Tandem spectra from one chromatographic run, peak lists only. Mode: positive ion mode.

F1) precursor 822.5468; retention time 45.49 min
Product m/z    Rel. Int.
=============================
146.9827       0.15
184.0728       0.32
226.9501       0.25
695.4649       0.12
696.4742       0.10
754.5368       1.00
755.5360       0.31
756.5509       0.20
757.5571       0.17
820.5883       0.09

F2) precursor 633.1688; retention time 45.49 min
Product m/z    Rel. Int.
=============================
158.9645       0.24
160.9310       0.06
226.9524       1.00
294.9412       0.05
323.1906       0.05
362.9293       0.18
407.1813       0.06
563.4429       0.06
631.4682       0.14
631.5151       0.06

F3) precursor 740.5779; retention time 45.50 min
Product m/z    Rel. Int.
=============================
146.9809       0.63
162.9550       0.10
184.0724       1.00
265.9642       0.13
535.5084       0.12
557.4922       0.17
571.4680       0.12
681.4790       0.62
682.4877       0.18
683.4993       0.16

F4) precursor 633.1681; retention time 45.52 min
Product m/z    Rel. Int.
=============================
158.9642       0.13
214.1278       0.06
226.9524       1.00
227.9490       0.06
294.3219       0.05
357.0702       0.06
362.9362       0.14
565.2988       0.05
577.4550       0.06
619.9947       0.06

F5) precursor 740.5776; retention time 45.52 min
Product m/z    Rel. Int.
=============================
146.9813       0.38
184.0733       1.00
226.9525       0.18
535.5089       0.13
557.4926       0.13
601.5090       0.16
681.4842       0.57
682.4829       0.16
695.4629       0.13
696.4604       0.15

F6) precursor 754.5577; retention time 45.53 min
Product m/z    Rel. Int.
=============================
146.9819       1.00
184.0745       0.14
549.4870       0.16
550.4911       0.07
571.4692       0.60
572.4731       0.16
573.4777       0.05
695.4658       0.70
696.4642       0.24
697.4709       0.13

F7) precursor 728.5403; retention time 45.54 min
Product m/z    Rel. Int.
=============================
146.9819       0.24
184.0737       1.00
226.9520       0.04
361.2707       0.05
523.4670       0.04
545.4549       0.12
546.4545       0.06
669.4468       0.10
670.4486       0.05

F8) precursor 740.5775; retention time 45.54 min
Product m/z    Rel. Int.
=============================
146.9818       0.59
164.0083       0.14
184.0737       1.00
226.9520       0.19
399.2478       0.18
535.5025       0.24
571.4684       0.12
681.4827       0.58
682.4833       0.30
728.5169       0.18

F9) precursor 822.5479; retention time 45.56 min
Product m/z    Rel. Int.
=============================
146.9802       0.10
184.0737       0.27
226.9522       0.09
571.4696       0.08
695.4656       0.31
728.5078       0.10
754.5342       1.00
755.5388       0.44
756.5375       0.17
763.5466       0.08

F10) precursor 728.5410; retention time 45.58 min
Product m/z    Rel. Int.
=============================
146.9820       0.27
184.0735       1.00
185.0774       0.04
226.9522       0.04
362.2764       0.04
523.4727       0.05
545.4540       0.10
546.4562       0.07
669.4465       0.13
670.4520       0.04

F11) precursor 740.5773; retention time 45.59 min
Product m/z    Rel. Int.
=============================
146.9823       0.42
184.0733       1.00
399.2586       0.15
535.5091       0.16
669.4390       0.12
681.4875       0.40
682.4831       0.22
683.4917       0.13
695.4545       0.11
728.5224       0.09

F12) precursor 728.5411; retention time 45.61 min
Product m/z    Rel. Int.
=============================
146.9821       0.24
184.0737       1.00
523.4714       0.05
545.4536       0.13
546.4570       0.04
669.4457       0.11
670.4500       0.07

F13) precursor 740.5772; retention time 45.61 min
Product m/z    Rel. Int.
=============================
146.9816       0.77
184.0737       1.00
226.9514       0.20
399.2528       0.18
535.5057       0.33
549.4880       0.16
670.4468       0.17
681.4823       0.69
682.4966       0.22
728.5142       0.21

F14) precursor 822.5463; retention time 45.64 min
Product m/z    Rel. Int.
=============================
146.9814       0.12
184.0743       0.48
226.9513       0.17
430.9137       0.15
484.1021       0.08
695.4582       0.33
696.4604       0.18
754.5350       1.00
755.5352       0.70
756.5405       0.11

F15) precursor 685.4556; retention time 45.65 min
Product m/z    Rel. Int.
=============================
120.9616       0.46
226.9544       0.61
282.2180       0.50
284.9062       0.48
345.2383       0.50
362.9267       0.63
395.2505       0.50
617.5134       1.00
619.5293       0.48
669.4523       0.46

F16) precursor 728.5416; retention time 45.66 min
Product m/z    Rel. Int.
=============================
146.9819       0.21
184.0735       1.00
523.4683       0.04
545.4531       0.11
546.4543       0.05
669.4474       0.12

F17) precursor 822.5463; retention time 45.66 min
Product m/z    Rel. Int.
=============================
146.9818       0.12
184.0708       0.50
549.4929       0.07
571.4728       0.15
572.4822       0.09
695.4649       0.11
696.4736       0.07
754.5347       1.00
755.5410       0.40
756.5408       0.20

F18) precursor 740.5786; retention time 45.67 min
Product m/z    Rel. Int.
=============================
146.9811       0.38
184.0729       1.00
226.9504       0.16
399.2479       0.09
535.5104       0.18
536.4948       0.10
558.5034       0.08
681.4842       0.41
682.4907       0.18
695.4632       0.09

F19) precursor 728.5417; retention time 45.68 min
Product m/z    Rel. Int.
=============================
146.9815       0.29
184.0734       1.00
523.4739       0.04
545.4515       0.13
669.4445       0.11
670.4495       0.07
685.4357       0.05

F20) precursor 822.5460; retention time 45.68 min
Product m/z    Rel. Int.
=============================
146.9837       0.16
184.0721       0.19
226.9514       0.17
571.4623       0.09
695.4634       0.19
696.4622       0.21
754.5369       1.00
755.5437       0.60
755.6437       0.09
756.5501       0.27

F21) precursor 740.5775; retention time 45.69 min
Product m/z    Rel. Int.
=============================
146.9828       0.36
184.0742       1.00
226.9531       0.26
399.2533       0.14
535.5095       0.15
571.4691       0.19
669.4434       0.17
681.4833       0.58
682.4803       0.16
695.4550       0.15

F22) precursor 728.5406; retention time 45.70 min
Product m/z    Rel. Int.
=============================
146.9813       0.25
184.0734       1.00
226.9500       0.08
361.2710       0.05
523.4660       0.06
545.4520       0.09
669.4479       0.10
670.4479       0.06
685.4314       0.06
686.4427       0.05

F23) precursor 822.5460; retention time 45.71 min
Product m/z    Rel. Int.
=============================
146.9827       0.11
184.0726       0.28
226.9519       0.08
430.9149       0.14
571.4714       0.09
695.4722       0.29
696.4681       0.10
754.5363       1.00
755.5444       0.33
756.5542       0.10

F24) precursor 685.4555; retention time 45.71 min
Product m/z    Rel. Int.
=============================
226.9518       1.00
234.1118       0.36
273.2987       0.30
310.2626       0.45
331.0254       0.33
335.2565       0.35
353.2823       0.35
355.0670       0.32
399.2449       0.32
683.4258       0.38

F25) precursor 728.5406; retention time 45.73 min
Product m/z    Rel. Int.
=============================
146.9823       0.24
184.0741       1.00
226.9514       0.05
523.4703       0.05
545.4526       0.11
669.4496       0.12
670.4514       0.07
685.4370       0.06
686.4434       0.05

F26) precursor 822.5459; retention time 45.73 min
Product m/z    Rel. Int.
=============================
146.9813       0.11
184.0736       0.23
362.9191       0.08
571.4728       0.14
695.4567       0.20
696.4583       0.10
754.5374       1.00
755.5364       0.35
756.5406       0.11
761.5361       0.06

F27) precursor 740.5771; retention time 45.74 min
Product m/z    Rel. Int.
=============================
146.9834       0.36
158.9673       0.11
184.0738       1.00
185.0787       0.12
399.2509       0.10
535.5087       0.25
572.4786       0.11
601.5352       0.12
681.4863       0.47
682.4860       0.18

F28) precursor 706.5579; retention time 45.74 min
Product m/z    Rel. Int.
=============================
184.0736       1.00
185.0785       0.10
226.9502       0.12

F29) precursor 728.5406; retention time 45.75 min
Product m/z    Rel. Int.
=============================
146.9819       0.26
184.0738       1.00
545.4535       0.10
669.4473       0.11
670.4489       0.04
685.4372       0.07

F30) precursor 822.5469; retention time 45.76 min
Product m/z    Rel. Int.
=============================
146.9809       0.16
184.0723       0.31
226.9501       0.16
571.4758       0.16
695.4598       0.19
696.4651       0.15
697.4737       0.09
754.5367       1.00
755.5388       0.53
756.5314       0.22

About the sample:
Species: Homo sapiens
MS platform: maXis
Sample: method: maXis instrument, HPLC; clinical group: cystic fibrosis; material: sputum
Title: CF sputum HPLC CF v non-CF maxis
Tags: Cystic Fibrosis
